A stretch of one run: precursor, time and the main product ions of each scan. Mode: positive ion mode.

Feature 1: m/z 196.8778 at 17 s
98.9843,100 156.9747,26 136.9297,26 172.9513,19 152.0719,17 118.9225,15 112.0396,13 154.0513,12 134.0598,12 108.0456,12 136.0780,12 120.9530,11 138.9636,11 154.9432,11

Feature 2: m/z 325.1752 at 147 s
207.1132,100 325.1766,77 189.1024,23 208.1153,20 101.0595,9 107.0619,9 225.1263,9 249.1508,6 323.1978,6 128.0697,6 107.0866,6 109.1008,6 121.0647,6 108.0453,5

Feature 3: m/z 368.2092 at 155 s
368.2060,100 268.1522,16 223.1244,16 236.1265,8 220.1343,8 250.1450,7 140.0702,7 232.1350,6 366.1539,6 206.0798,5 337.2012,5 121.0640,4 147.0887,4 164.0765,4

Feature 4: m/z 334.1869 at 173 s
332.2231,100 210.1516,46 228.1604,43 214.1611,25 232.1706,23 186.1287,17 158.0973,13 268.1892,12 270.1699,12 114.0562,11 256.1529,10 81.0696,9 172.1117,9 238.1482,8

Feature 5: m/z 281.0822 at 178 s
263.0717,100 235.0775,26 264.0741,20 110.0714,15 220.1337,14 165.0690,13 84.0821,13 236.1302,13 262.1483,13 281.0816,12 207.0813,10 253.0872,10 122.0582,10 164.1091,9

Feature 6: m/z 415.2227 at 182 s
216.1242,100 290.1397,55 202.1068,29 123.1163,23 159.0648,21 217.1252,18 115.0390,12 145.0504,10 291.1435,10 261.1024,7 273.1106,7 123.0424,7 81.0714,7 203.1097,7

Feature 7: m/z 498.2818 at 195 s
498.2786,100 156.0784,30 452.2798,25 110.0717,18 480.2649,9 454.2966,9 164.0727,8 496.2587,8 450.2608,7 175.0759,7 86.0964,6 147.0450,6 453.2643,6 315.1293,6

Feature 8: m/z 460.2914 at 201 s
244.1553,100 118.0865,45 460.2948,40 442.2829,26 302.1970,25 188.1292,21 245.1584,18 144.1030,16 358.2228,10 170.1184,10 443.2854,9 284.1882,7 140.0706,7 424.2760,7

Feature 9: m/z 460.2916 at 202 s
244.1553,100 118.0879,48 460.2909,48 442.2812,22 144.1022,20 188.1293,19 302.1965,17 170.1178,17 245.1596,15 443.2795,11 130.0854,8 358.2225,8 226.1455,8 126.0912,8

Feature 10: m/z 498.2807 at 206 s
498.2826,100 110.0727,31 480.2728,28 496.2607,20 452.2812,16 123.0441,15 434.2624,15 156.0746,15 192.1031,12 495.2834,10 267.1623,10 481.2807,10 133.0659,8 161.0622,8

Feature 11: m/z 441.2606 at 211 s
441.2614,100 306.1692,29 324.1823,26 288.1595,24 278.1765,23 260.1652,22 144.1036,19 423.2483,17 161.0957,14 439.2495,14 196.0994,13 166.0855,12 424.2624,11 394.2369,11

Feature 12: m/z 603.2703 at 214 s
415.1653,100 263.0816,58 245.0711,39 227.0605,23 416.1689,22 264.0847,6 433.1761,5 246.0747,4 417.1700,4 281.0922,4 228.0641,3 209.0503,1 434.1807,1 419.1585,1

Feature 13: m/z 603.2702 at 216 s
415.1655,100 263.0815,57 245.0712,40 227.0606,21 416.1688,19 264.0844,6 433.1757,5 417.1705,5 246.0757,4 281.0923,4 419.1648,2 228.0646,2 209.0494,2 265.0841,1

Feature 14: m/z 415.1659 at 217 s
245.0713,100 263.0819,83 227.0607,67 209.0475,24 264.0847,14 413.2539,11 246.0745,11 415.1714,10 189.0451,9 281.0939,7 228.0677,7 412.2617,6 210.0567,6 227.1373,5

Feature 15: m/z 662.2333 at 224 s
295.0978,100 267.1031,22 296.1014,20 313.1082,11 268.1066,4 253.0873,3 285.1138,3 249.0928,3 297.1037,3 314.1111,2 277.0871,2 225.0923,2

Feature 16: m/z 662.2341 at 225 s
295.0980,100 267.1031,23 296.1016,20 313.1087,10 268.1064,4 249.0918,4 253.0879,4 285.1138,3 297.1042,3 277.0872,2 314.1112,2 225.0922,2 221.0973,1

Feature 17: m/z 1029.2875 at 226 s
387.0762,100 699.1766,82 700.1823,36 369.0659,27 388.0833,19 701.1800,10 370.0699,9 389.0796,3 353.1005,2 701.2512,2 371.0681,2 391.0756,2 405.0855,2 361.1031,2

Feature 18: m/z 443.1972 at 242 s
277.0973,100 259.0873,98 241.0751,68 160.0975,51 302.1976,51 142.0867,19 258.1692,16 372.2404,15 223.0664,13 118.0882,12 101.0598,12 443.1982,12 440.3021,11 228.1620,11

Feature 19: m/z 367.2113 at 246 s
367.2109,100 365.1973,7 349.2029,3 352.2141,2 276.1939,2 134.0962,2 303.2094,2 107.0872,2 258.1891,1 348.2190,1 210.1494,1 131.0874,1 180.1030,1 365.2798,1

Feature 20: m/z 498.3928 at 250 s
498.3924,100 373.2152,40 374.2164,9 199.1812,9 495.3074,8 439.3535,7 114.0918,6 216.2081,6 140.1454,5 367.2990,5 496.2880,5 496.3322,5 464.3081,4 327.1317,3

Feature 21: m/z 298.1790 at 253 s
166.0877,100 285.1617,68 180.1032,52 126.0930,45 83.0856,44 211.1237,35 152.0725,31 124.0771,25 286.1673,25 225.1414,23 178.0853,22 226.1492,20 93.0709,19 164.0764,18

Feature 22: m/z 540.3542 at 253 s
540.3568,100 538.3345,11 494.3110,4 159.1157,3 522.3611,2 189.1230,2 415.2242,2 130.0884,2 179.0691,2 313.1219,2 504.3265,2 523.2629,2 537.3577,2 123.0449,2

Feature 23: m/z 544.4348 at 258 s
544.4349,100 508.4147,16 142.1240,14 526.4245,13 286.2520,8 509.4160,6 244.2415,5 227.2131,4 527.4257,4 270.2172,2 542.3639,2 541.3604,2 312.2657,2 457.3708,2

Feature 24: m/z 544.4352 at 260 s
544.4341,100 542.4191,54 384.2796,21 142.1248,16 524.4087,14 526.4276,13 508.4207,12 542.3190,11 542.3639,9 227.2110,8 541.3024,8 107.0511,8 541.3704,8 251.1296,8

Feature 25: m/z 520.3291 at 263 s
520.3298,100 420.2770,5 402.2661,5 384.2548,3 421.2807,1 348.2188,1 403.2685,1 206.1187,1 234.1142,1 232.1344,1 518.3165,1 101.0620,1 260.1671,1

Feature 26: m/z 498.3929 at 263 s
498.3932,100 199.1808,13 439.3556,11 114.0926,7 480.3864,4 216.2103,4 345.1451,4 140.1436,4 265.1822,4 496.2946,3 195.1751,3 86.0975,3 204.0670,3 200.1847,3

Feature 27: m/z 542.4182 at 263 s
542.4185,100 524.4083,48 244.2395,21 525.4118,19 142.1222,16 314.2453,13 526.4172,9 199.1832,7 539.2932,6 539.3353,6 185.1657,6 384.2793,6 540.2979,6 227.2123,5

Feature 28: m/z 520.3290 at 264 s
520.3295,100 420.2787,6 402.2649,4 384.2561,3 517.3051,2 518.3096,1 199.1826,1 206.1203,1 348.2218,1 403.2758,1 366.2466,1 95.0896,1 171.1176,1 193.1078,1

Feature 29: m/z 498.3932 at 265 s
498.3915,100 199.1827,12 496.3314,12 114.0934,11 295.1564,7 495.2750,6 281.1387,6 167.0863,6 133.0651,6 439.3542,6 481.3900,6 363.1616,6 190.1088,5 133.1017,5

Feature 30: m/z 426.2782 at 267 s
301.1931,100 426.2769,49 302.1961,24 118.0876,23 300.1860,16 144.1030,12 272.1545,12 312.2201,9 126.0934,8 122.0986,8 170.1187,6 228.1596,5 180.1037,4 100.0766,4

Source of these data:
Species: Ceratotherium simum simum
Acquired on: maXis
Preparation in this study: Fecal samples extracted with methanol; C18 reversed-phase UHPLC on Bruker maXis QTOF, positive mode LC-MS/MS.
Study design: Untargeted LC-MS/MS metabolomics of rhinoceros fecal extracts from a zoo, collected across many animals and time points. The design includes blanks, pooled QC, spiked QC and standard mixes.
Run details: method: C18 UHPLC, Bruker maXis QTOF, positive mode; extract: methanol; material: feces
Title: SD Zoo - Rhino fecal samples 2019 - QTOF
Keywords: rhino, transition, fecal metabolome
